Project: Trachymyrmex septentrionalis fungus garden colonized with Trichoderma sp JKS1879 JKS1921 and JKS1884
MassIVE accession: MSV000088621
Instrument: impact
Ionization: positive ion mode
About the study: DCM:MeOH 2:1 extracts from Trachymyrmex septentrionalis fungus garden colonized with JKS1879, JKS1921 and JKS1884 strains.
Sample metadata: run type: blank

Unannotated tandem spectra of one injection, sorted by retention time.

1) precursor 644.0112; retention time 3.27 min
- TOP [over 50%]: 602.0213 644.0083
- HIGH [20 to 50%]: 603.0265
- MID [5 to 20%]: 455.9796 637.9827 518.0095 582.0239 540.0067 542.0074 617.9808 639.9632 234.1690 460.9673 498.0000 150.9620 258.1127 332.9451 330.9387 562.0203 355.9613 454.0242 294.9572

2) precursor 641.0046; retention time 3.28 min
- TOP [over 50%]: 602.0246
- HIGH [20 to 50%]: 603.0270
- MID [5 to 20%]: 540.0003
- LOW [up to 5%]: 517.9976 561.9865 230.9442 269.2383 604.0217 455.9864 248.9875 582.0223 543.0137 547.7374 330.9970 601.8880 637.9700 638.0631

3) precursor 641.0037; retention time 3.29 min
- TOP [over 50%]: 602.0251
- HIGH [20 to 50%]: 603.0256
- MID [5 to 20%]: 640.9948 540.0181 622.0186 582.0186
- LOW [up to 5%]: 546.8394 537.9984 173.0397 467.1910 604.0341 330.9981 518.0049 565.2545 620.9907 499.9929 320.1555 229.0889 627.0738 542.0162 338.2052 530.3919

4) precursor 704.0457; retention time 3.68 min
- TOP [over 50%]: 644.0118
- HIGH [20 to 50%]: 602.0162
- MID [5 to 20%]: 582.0198 622.0206 657.9725 639.9918 645.0222 393.9671 332.2134 591.9893 603.0099 284.0626 577.9940 467.9314 250.0616 659.9767 162.0061 352.9442 436.8191 677.9808

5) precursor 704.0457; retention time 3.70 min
- TOP [over 50%]: 644.0148
- HIGH [20 to 50%]: 602.0200
- MID [5 to 20%]: 645.0125 685.9767 622.0352 444.1889 360.0360 188.0223 209.1163 207.1119 328.2185 178.0350 409.0511 208.1176 393.0381 483.0822
- LOW [up to 5%]: 170.0342 287.9022 341.8998 528.7372 643.9568 276.1032

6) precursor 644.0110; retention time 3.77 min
- TOP [over 50%]: 602.0203 644.0098
- MID [5 to 20%]: 518.0120 539.9975 603.0233 582.0034 562.0101 341.1053 519.0099 637.9754 393.9762 619.9567 605.0400 288.9848 123.9916 538.0155 142.9407 308.9876 617.9685 559.0223
- LOW [up to 5%]: 168.0035 330.9639

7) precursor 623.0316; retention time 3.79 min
- TOP [over 50%]: 540.0049 623.0319
- HIGH [20 to 50%]: 477.9880 558.0159 475.9933 393.9693 455.9868
- MID [5 to 20%]: 415.9701 413.9758 541.0089 331.9532 351.9593 457.9844 289.9419
- LOW [up to 5%]: 353.9550 287.9466 395.9653 559.0181 478.9871 269.9376 333.9490 291.9389

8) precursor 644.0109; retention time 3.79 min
- TOP [over 50%]: 602.0256 644.0132
- MID [5 to 20%]: 517.9920 603.0211 582.0194 455.9839 393.9664 617.9681 457.9951 139.0504 193.9902 288.9359 267.9495 501.9881 639.9558 562.0099 536.9263 421.0035 638.0027 287.9321 545.7607 558.0012

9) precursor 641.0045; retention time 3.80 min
- TOP [over 50%]: 602.0227
- HIGH [20 to 50%]: 603.0238
- MID [5 to 20%]: 601.9671 393.9726 582.0179 540.0141 637.9733
- LOW [up to 5%]: 333.9359 391.9755 362.9343 455.9785 562.0241 219.0739 638.9482 292.9400

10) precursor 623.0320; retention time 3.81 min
- TOP [over 50%]: 540.0056 623.0315
- HIGH [20 to 50%]: 477.9891 558.0165 393.9708 475.9926
- MID [5 to 20%]: 455.9855 415.9716 413.9768 331.9525 541.0087 351.9588 289.9427 457.9812
- LOW [up to 5%]: 333.9491 290.9280 287.9466 291.9388 353.9558 395.9673 373.9631 329.9567

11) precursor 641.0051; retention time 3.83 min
- TOP [over 50%]: 602.0242
- MID [5 to 20%]: 641.0021 603.0252 518.0018 540.0005 637.9694
- LOW [up to 5%]: 398.9646 310.9795 596.8145 372.1571 300.2290 477.9875 185.9668 582.0384 393.9738 511.0157 541.9918 270.9192 352.9521 602.5461 205.9567

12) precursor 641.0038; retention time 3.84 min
- TOP [over 50%]: 602.0261
- HIGH [20 to 50%]: 603.0266
- MID [5 to 20%]: 540.0168 641.0093 582.0302 456.9387 455.9814 536.9592 538.0043
- LOW [up to 5%]: 531.0721 276.0657 206.9627 239.0890 245.0327 351.9873 541.9775 167.1064 348.2527 568.0127 205.0531 266.0281 434.9664

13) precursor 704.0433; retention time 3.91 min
- TOP [over 50%]: 644.0096
- HIGH [20 to 50%]: 602.0283
- MID [5 to 20%]: 622.0311 645.0062 551.2847 164.9340 647.0110 394.0227 391.9500 622.0818 324.9917 398.0340 573.7767 631.8657 603.0281 655.9402

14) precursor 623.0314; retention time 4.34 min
- TOP [over 50%]: 540.0054 623.0317
- HIGH [20 to 50%]: 477.9886 558.0161 393.9694 475.9928
- MID [5 to 20%]: 455.9868 415.9724 541.0079 413.9764 331.9534 351.9587 289.9423 457.9846 353.9550
- LOW [up to 5%]: 478.9880 559.0215 395.9664 269.9363 287.9463 373.9631 311.9455

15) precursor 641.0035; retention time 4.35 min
- TOP [over 50%]: 602.0262
- MID [5 to 20%]: 641.0067 603.0309 540.0098 337.2079 601.9380
- LOW [up to 5%]: 602.0895 455.9751 622.0319 569.7188 434.9678 522.0090 630.9969 335.1920 589.9730 559.0837 423.9220 373.9593 601.8319 175.9916 577.0168 273.8780

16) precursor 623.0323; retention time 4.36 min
- TOP [over 50%]: 540.0057 623.0324
- HIGH [20 to 50%]: 477.9886 558.0166 475.9926 393.9698
- MID [5 to 20%]: 455.9869 413.9756 415.9730 541.0087 331.9520 351.9599 457.9828 289.9443 353.9559
- LOW [up to 5%]: 287.9475 478.9883 290.9268 373.9634 329.9575 291.9379 269.9379

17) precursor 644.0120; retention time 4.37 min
- TOP [over 50%]: 602.0220 644.0106
- HIGH [20 to 50%]: 603.0201
- MID [5 to 20%]: 637.9900 562.0120 476.0099 582.0181 604.0192 300.9946 581.9702 131.0743 447.3403 519.9990 193.9308 470.0366 200.9193 228.0042 206.9751 518.0089 456.7833 455.9911 434.8596

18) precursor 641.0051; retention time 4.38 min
- TOP [over 50%]: 602.0231
- HIGH [20 to 50%]: 641.0004
- MID [5 to 20%]: 603.0256 582.0154 604.0276 331.9605
- LOW [up to 5%]: 540.0002 301.0840 504.1660 519.9695 517.4611 198.0879 225.9565 268.9294 562.0139 229.0374 373.2394 637.9703 468.4490 585.0423 476.8790

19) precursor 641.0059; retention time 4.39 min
- TOP [over 50%]: 602.0217
- MID [5 to 20%]: 603.0397 518.0130 582.0242 622.0287 640.9999 601.9276 308.9884 558.0062 109.0703 368.1136 604.0780 434.7775 281.9046 538.0049 165.0377 619.9510 380.9773
- LOW [up to 5%]: 631.4772 423.9547 402.1689 444.9642

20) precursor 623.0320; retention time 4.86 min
- TOP [over 50%]: 540.0055 623.0315
- HIGH [20 to 50%]: 477.9888 558.0159 475.9930 393.9696 455.9852
- MID [5 to 20%]: 413.9756 415.9717 331.9534 541.0065 351.9590 289.9425 457.9830 353.9556 290.9268 333.9477
- LOW [up to 5%]: 478.9908 291.9391 373.9623 559.0220 287.9466

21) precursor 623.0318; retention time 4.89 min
- TOP [over 50%]: 540.0057 623.0320
- HIGH [20 to 50%]: 477.9880 558.0157 475.9931 393.9699
- MID [5 to 20%]: 455.9862 413.9755 415.9726 541.0086 331.9532 351.9583 289.9431 457.9840 478.9862
- LOW [up to 5%]: 333.9484 329.9586 373.9628 290.9268 395.9666 287.9470 353.9566

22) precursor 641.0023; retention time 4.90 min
- TOP [over 50%]: 602.0211
- MID [5 to 20%]: 603.0195 641.0052 582.0121 455.9890 318.8749 125.9905 310.9825 540.0086 362.2521 406.9981 304.9060
- LOW [up to 5%]: 518.0277 168.0014

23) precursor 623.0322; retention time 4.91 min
- TOP [over 50%]: 540.0056 623.0316
- HIGH [20 to 50%]: 477.9883 558.0152 393.9693 475.9924 455.9851
- MID [5 to 20%]: 413.9760 415.9706 331.9524 541.0087 351.9594 289.9436 457.9828 478.9875
- LOW [up to 5%]: 353.9558 559.0206 269.9381 373.9620 287.9470 349.9608 291.9380

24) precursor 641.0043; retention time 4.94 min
- TOP [over 50%]: 602.0214
- MID [5 to 20%]: 603.0324 517.9954 582.0215 540.0023 637.9926 269.1353 395.2188 386.0371 477.9892 564.8592 231.1186
- LOW [up to 5%]: 173.0790 194.0238 233.9368 289.1221 374.9591 568.3298 223.0880 125.9848

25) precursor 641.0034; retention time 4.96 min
- TOP [over 50%]: 602.0281
- HIGH [20 to 50%]: 603.0263
- MID [5 to 20%]: 640.9957 478.9848 455.9809 617.9578 413.9300 601.9566 364.1562 401.0714 630.9373 279.1200 450.8732 519.0187 417.1645 540.0187 305.3195 602.9625 637.9352 528.6313 391.2713 604.0335

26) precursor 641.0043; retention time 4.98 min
- TOP [over 50%]: 602.0243
- HIGH [20 to 50%]: 603.0192
- MID [5 to 20%]: 582.0066 490.8873 460.8340 621.0876 455.9873 197.0836 135.1193 188.0341 268.9576 604.0056 136.0871 367.2520 522.0138 457.0567 416.8539 498.0090

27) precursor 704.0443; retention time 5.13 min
- TOP [over 50%]: 644.0136
- MID [5 to 20%]: 645.0165 184.0786 153.1244 173.0981 375.0825 219.0548 205.0841 540.0081 197.0493 443.7695 677.9790 204.9680 196.0135 558.5197

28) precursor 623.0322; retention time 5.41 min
- TOP [over 50%]: 623.0312 540.0057
- HIGH [20 to 50%]: 477.9890 558.0161 475.9927 393.9691 455.9864
- MID [5 to 20%]: 413.9759 415.9720 331.9531 541.0079 351.9616 289.9429 457.9809 287.9462
- LOW [up to 5%]: 333.9493 269.9370 395.9663 559.0199 291.9381 290.9272 353.9548

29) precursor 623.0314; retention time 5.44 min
- TOP [over 50%]: 540.0054 623.0314
- HIGH [20 to 50%]: 477.9888 558.0172 393.9694 475.9937
- MID [5 to 20%]: 455.9868 413.9750 415.9704 541.0082 331.9534 351.9595 289.9427 457.9824 395.9659
- LOW [up to 5%]: 287.9477 478.9882 333.9492 290.9280 373.9621 353.9556 291.9382

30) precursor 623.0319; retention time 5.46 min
- TOP [over 50%]: 540.0052 623.0321
- HIGH [20 to 50%]: 477.9882 558.0181 393.9695 475.9929
- MID [5 to 20%]: 455.9867 415.9732 413.9763 541.0090 331.9534 351.9590 457.9824 289.9428 559.0198 395.9659
- LOW [up to 5%]: 353.9576 311.9470 373.9626 478.9858 269.9368 333.9483

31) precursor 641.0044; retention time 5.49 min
- TOP [over 50%]: 602.0188
- MID [5 to 20%]: 603.0206 310.9984 339.9822 285.0466 546.1677 161.1358 580.0527 313.2798 163.0674 459.2226 518.0042 525.0718

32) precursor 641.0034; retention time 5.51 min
- TOP [over 50%]: 602.0215
- HIGH [20 to 50%]: 603.0311
- MID [5 to 20%]: 582.0138 533.0308 540.0152 311.0297 546.0792 208.9667 356.9029 501.9933 621.0466 276.9492 548.9905 549.1384 529.3218 223.1120

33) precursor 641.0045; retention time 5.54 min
- TOP [over 50%]: 602.0179
- MID [5 to 20%]: 313.2713 538.0161 136.9226 540.0039 562.7265 264.0637 641.0020 582.0145 499.2789 464.0746 554.9611 207.1409 279.8497 558.0317

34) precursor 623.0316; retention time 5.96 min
- TOP [over 50%]: 540.0047 623.0322
- HIGH [20 to 50%]: 477.9892 558.0168 475.9944 393.9697
- MID [5 to 20%]: 455.9857 415.9717 413.9763 331.9541 541.0090 351.9597 289.9432 457.9831 353.9550 395.9650
- LOW [up to 5%]: 287.9453 373.9648 329.9575 478.9881 291.9371 269.9384

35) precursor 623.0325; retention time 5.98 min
- TOP [over 50%]: 540.0054 623.0322
- HIGH [20 to 50%]: 477.9883 558.0168 475.9923 393.9692
- MID [5 to 20%]: 455.9857 415.9710 413.9760 331.9531 541.0076 289.9427 351.9586 457.9825
- LOW [up to 5%]: 333.9478 478.9879 329.9574 352.9457 287.9475 395.9640 373.9649 290.9262

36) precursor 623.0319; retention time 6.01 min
- TOP [over 50%]: 540.0056 623.0316
- HIGH [20 to 50%]: 477.9887 558.0172 475.9935 393.9705
- MID [5 to 20%]: 455.9869 415.9724 413.9765 541.0076 331.9523 351.9595 457.9840 289.9427 353.9553
- LOW [up to 5%]: 559.0188 269.9362 333.9475 395.9686 373.9630 478.9897 352.9454

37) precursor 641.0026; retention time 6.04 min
- TOP [over 50%]: 602.0237
- HIGH [20 to 50%]: 313.2047 341.3025 126.0615 160.0087 216.1230 639.3087 328.9667 576.9213 221.1323
- MID [5 to 20%]: 526.2141

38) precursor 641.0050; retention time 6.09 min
- TOP [over 50%]: 602.0320 582.9917 279.1863
- HIGH [20 to 50%]: 519.9985 603.0385 252.1607 601.9577 221.1200 285.9814 622.0015

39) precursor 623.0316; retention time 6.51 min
- TOP [over 50%]: 540.0045 623.0323
- HIGH [20 to 50%]: 477.9886 558.0158 475.9917 393.9692
- MID [5 to 20%]: 455.9864 415.9712 413.9753 331.9523 541.0082 351.9568 289.9424 457.9838 287.9463
- LOW [up to 5%]: 269.9374 329.9571 353.9553 291.9383 290.9294 373.9668 478.9843

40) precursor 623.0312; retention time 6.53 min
- TOP [over 50%]: 540.0057 623.0316
- HIGH [20 to 50%]: 477.9888 558.0162 475.9929 393.9688
- MID [5 to 20%]: 455.9872 331.9535 415.9729 413.9768 541.0098 351.9601 457.9817 289.9420 287.9468 353.9539
- LOW [up to 5%]: 269.9362 333.9491 373.9630 290.9265 395.9671 559.0198

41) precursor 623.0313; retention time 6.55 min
- TOP [over 50%]: 540.0050 623.0326
- HIGH [20 to 50%]: 477.9877 558.0161 475.9919 393.9697
- MID [5 to 20%]: 455.9863 413.9771 415.9727 331.9523 541.0087 289.9419 351.9585 457.9832
- LOW [up to 5%]: 353.9561 290.9276 373.9627 269.9373 478.9893 395.9647 291.9379 287.9474

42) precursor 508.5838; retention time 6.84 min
- TOP [over 50%]: 508.5825
- MID [5 to 20%]: 256.2993 176.0208 184.0736 260.9636 142.9467 279.9998 209.2084 391.2367 285.9574
- LOW [up to 5%]: 256.2681

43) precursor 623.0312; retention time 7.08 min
- TOP [over 50%]: 540.0062 623.0319
- HIGH [20 to 50%]: 477.9893 558.0167 475.9932 393.9699 455.9869
- MID [5 to 20%]: 415.9712 413.9755 331.9547 541.0123 351.9599 457.9807 289.9431 478.9880 290.9268 333.9481
- LOW [up to 5%]: 395.9675 353.9560 287.9483 559.0197 269.9378

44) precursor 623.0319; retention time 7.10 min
- TOP [over 50%]: 540.0046 623.0323
- HIGH [20 to 50%]: 477.9879 558.0159 475.9930 393.9703
- MID [5 to 20%]: 455.9864 413.9747 415.9712 331.9537 541.0058 351.9591 289.9444 457.9822 290.9266 395.9652 333.9485 269.9381
- LOW [up to 5%]: 287.9468 478.9854 125.9932 353.9553

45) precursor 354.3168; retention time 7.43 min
- TOP [over 50%]: 184.0756
- HIGH [20 to 50%]: 206.1889
- MID [5 to 20%]: 235.2210 169.0991 125.0075 332.3091 104.1011 96.0852 234.2265 106.0730 207.1952 208.2105 108.0791 124.0916 275.2324 113.0707 231.1409 148.0880 314.2931 270.0564 278.1982

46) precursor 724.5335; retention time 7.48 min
- TOP [over 50%]: 184.0750
- HIGH [20 to 50%]: 540.4765 337.2746 664.4692 587.5416
- MID [5 to 20%]: 541.4761 146.9846 339.2880 107.0886 306.2774 665.4733 95.0905 666.4628 177.1631 189.1574 123.1203 305.2937 501.4987 201.1624 504.3488 683.0060 724.5395

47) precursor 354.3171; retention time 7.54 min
- TOP [over 50%]: 184.0727 206.1909
- HIGH [20 to 50%]: 234.2157 117.0776 185.0779
- MID [5 to 20%]: 125.0035 108.0847 230.1421 121.0936 208.2049 122.0979 99.0645 226.9476 183.0104 97.0489 136.1229 104.1045 235.2233 151.1590 112.0750 255.1716 219.2127

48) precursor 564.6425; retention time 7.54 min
- TOP [over 50%]: 564.6413
- MID [5 to 20%]: 282.2765 300.2860 562.6279 270.2831 310.2906
- LOW [up to 5%]: 236.0575 561.3604 412.0201 311.3136 312.3567 176.9911 328.1933 257.1554

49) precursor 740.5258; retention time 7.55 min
- TOP [over 50%]: 603.5347
- MID [5 to 20%]: 265.2510 184.0755 599.5016 95.0887 601.5183 308.2953 109.1056 339.2884 306.2759 263.2338 604.5433 135.1216 738.5839
- LOW [up to 5%]: 267.2536 125.1335 149.1357 137.1362 603.4658 161.1386 164.0041 146.9829

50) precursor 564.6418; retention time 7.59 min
- TOP [over 50%]: 564.6417
- MID [5 to 20%]: 282.2774 562.6359 391.3080 310.3157
- LOW [up to 5%]: 215.0540 562.4043 418.9972 123.0414 288.9560 311.1893 159.1159 248.1652 300.2878 270.2785 313.2869 265.2513 283.2507 308.2869

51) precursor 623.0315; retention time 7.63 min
- TOP [over 50%]: 540.0058 623.0329
- HIGH [20 to 50%]: 477.9888 558.0160 475.9920 455.9866 393.9693
- MID [5 to 20%]: 413.9759 541.0067 415.9706 331.9518 351.9579 457.9801 289.9422 478.9896 353.9562
- LOW [up to 5%]: 290.9267 559.0195 373.9646 395.9670 287.9481 329.9582

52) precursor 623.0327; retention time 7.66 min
- TOP [over 50%]: 623.0312 540.0055
- HIGH [20 to 50%]: 558.0173 477.9889
- MID [5 to 20%]: 475.9919 393.9692 455.9855 413.9743 541.0082 415.9707 331.9526 351.9565 457.9808 289.9449
- LOW [up to 5%]: 478.9891 353.9575 329.9581 395.9664 373.9645 290.9249

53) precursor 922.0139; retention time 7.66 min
- TOP [over 50%]: 922.0139
- MID [5 to 20%]: 146.9834 789.9935 806.5743 337.2737
- LOW [up to 5%]: 184.0732 747.5052 568.5068 504.3416 337.2466 325.0018 313.2881 666.6425 148.1228 254.2748 338.2773 163.1093 602.5373 140.0662 547.2438 807.5538 161.1316

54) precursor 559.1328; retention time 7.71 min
- TOP [over 50%]: 559.1348
- MID [5 to 20%]: 357.0735 301.0621 226.0488 223.0639 227.0531 300.0633 287.0045 225.0418 286.0164 299.0600 227.0370 355.0732 302.0538
- LOW [up to 5%]: 358.0657 224.0679 356.0711 303.0179 361.0237 374.0998 304.0277 219.1901

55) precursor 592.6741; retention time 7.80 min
- TOP [over 50%]: 592.6731
- MID [5 to 20%]: 590.6587 308.2956 419.3252
- LOW [up to 5%]: 148.0737 531.3547 184.0717 315.2283 335.1413 284.3300 323.3199

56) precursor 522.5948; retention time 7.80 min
- TOP [over 50%]: 522.5953
- MID [5 to 20%]: 268.2973 506.5710 270.3134 296.3253 137.0944 300.3220 121.0702 520.5830 224.1685 415.3178 109.1048 241.1379 311.2785
- LOW [up to 5%]: 203.1019 123.0877

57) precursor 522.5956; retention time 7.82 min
- TOP [over 50%]: 522.5945
- MID [5 to 20%]: 296.3342 270.3206 267.2622 520.5865 272.2987 184.0726 212.2357 302.6721 297.3179 268.3066 462.4732 406.4219 111.0399 284.3313 520.2799 392.1078 507.5595
- LOW [up to 5%]: 251.0603 200.2449 338.3725 242.2855

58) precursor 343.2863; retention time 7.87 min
- TOP [over 50%]: 184.0746
- HIGH [20 to 50%]: 208.2045 206.1909
- MID [5 to 20%]: 209.2057 325.2884 126.0108 185.0735 207.1926 125.0013 341.3006
- LOW [up to 5%]: 341.3518 340.3927 341.3960 240.2270 301.0734 96.0823 194.1852 234.2197 340.3638 122.0958 241.1982 123.1155

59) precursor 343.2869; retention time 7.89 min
- TOP [over 50%]: 184.0738 208.2062
- HIGH [20 to 50%]: 206.1921
- MID [5 to 20%]: 185.0795 96.0898 209.2094 312.3306 207.1909 124.9990 240.2304 341.3932
- LOW [up to 5%]: 129.0541 341.3121 193.0754 254.0193 194.1952 303.9309 111.0852 325.1531 101.0592

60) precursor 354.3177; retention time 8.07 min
- TOP [over 50%]: 184.0746 208.2066
- MID [5 to 20%]: 125.0023 185.0759 206.1925 209.2086
- LOW [up to 5%]: 98.9882 234.2171 108.0865 131.0922 180.1745 207.1954 95.0764 187.0834 251.1722 312.3285 99.0731 212.8856 122.1020 183.1568 128.1405 125.1252
